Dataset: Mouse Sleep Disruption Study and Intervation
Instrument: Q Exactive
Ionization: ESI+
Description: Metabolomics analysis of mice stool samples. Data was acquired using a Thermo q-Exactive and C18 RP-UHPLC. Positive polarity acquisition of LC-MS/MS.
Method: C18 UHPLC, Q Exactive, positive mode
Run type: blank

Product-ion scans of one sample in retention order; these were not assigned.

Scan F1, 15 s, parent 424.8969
#M/Z;Abundance
90.977;100
220.935;56
288.921;32

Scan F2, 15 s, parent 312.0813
#M/Z;Abundance
244.094;100
90.977;63
150.128;30
200.104;11
245.099;10
156.011;9
266.915;9
156.078;8
82.063;5
290.688;5
271.249;4
71.086;4
63.021;4

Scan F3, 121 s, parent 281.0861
#M/Z;Abundance
205.047;100
124.087;99
204.044;92
206.039;86
281.086;73
108.044;46
125.090;46
156.011;45
157.015;41
158.007;35
92.049;31
109.048;23
214.116;15
93.053;14

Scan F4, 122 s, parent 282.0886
#M/Z;Abundance
206.039;100
124.087;61
158.007;43
108.044;29
282.089;17
92.049;13
205.047;10
125.090;10
207.042;9
213.113;8
204.044;6
122.071;5
109.048;5
157.015;5

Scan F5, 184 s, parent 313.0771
#M/Z;Abundance
156.077;100
313.077;74
108.044;51
156.011;49
157.081;45
157.015;40
158.007;39
92.049;27
246.106;24
109.048;21
245.103;13
93.053;12
218.023;7
219.026;7

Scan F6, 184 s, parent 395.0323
#M/Z;Abundance
367.038;100
385.048;87
355.045;24
368.041;18
386.051;11
349.027;9
352.014;7
370.026;6
395.034;5
366.992;3

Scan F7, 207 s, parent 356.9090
#M/Z;Abundance
90.977;100
220.934;61
288.921;20
80.948;4
223.871;4
129.148;4
122.870;3
67.955;3

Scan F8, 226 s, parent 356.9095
#M/Z;Abundance
90.977;100
220.934;70
288.921;18
330.096;5
80.948;4
151.931;4

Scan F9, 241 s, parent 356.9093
#M/Z;Abundance
90.977;100
220.934;63
288.921;21
80.948;5
309.896;4
222.949;4

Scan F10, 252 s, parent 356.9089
#M/Z;Abundance
90.977;100
220.934;68
288.921;35
80.948;4
204.058;3
146.090;3

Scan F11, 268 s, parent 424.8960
#M/Z;Abundance
90.977;100
220.935;55
288.920;36
80.948;9
362.747;5
212.926;5

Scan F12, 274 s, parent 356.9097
#M/Z;Abundance
90.977;100
220.935;56
288.922;25
80.948;4

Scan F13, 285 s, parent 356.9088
#M/Z;Abundance
90.977;100
220.934;57
288.922;22
80.948;5

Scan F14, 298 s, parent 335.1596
#M/Z;Abundance
335.161;100
90.977;11
80.948;11
106.960;6
69.045;6
96.082;5

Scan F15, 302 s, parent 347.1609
#M/Z;Abundance
347.160;100
80.948;51
90.977;51
284.138;7
185.955;5
278.895;5
181.986;5
255.224;5
77.008;4

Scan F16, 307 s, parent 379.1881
#M/Z;Abundance
379.187;100
90.976;12
80.948;4
270.809;3
64.978;3
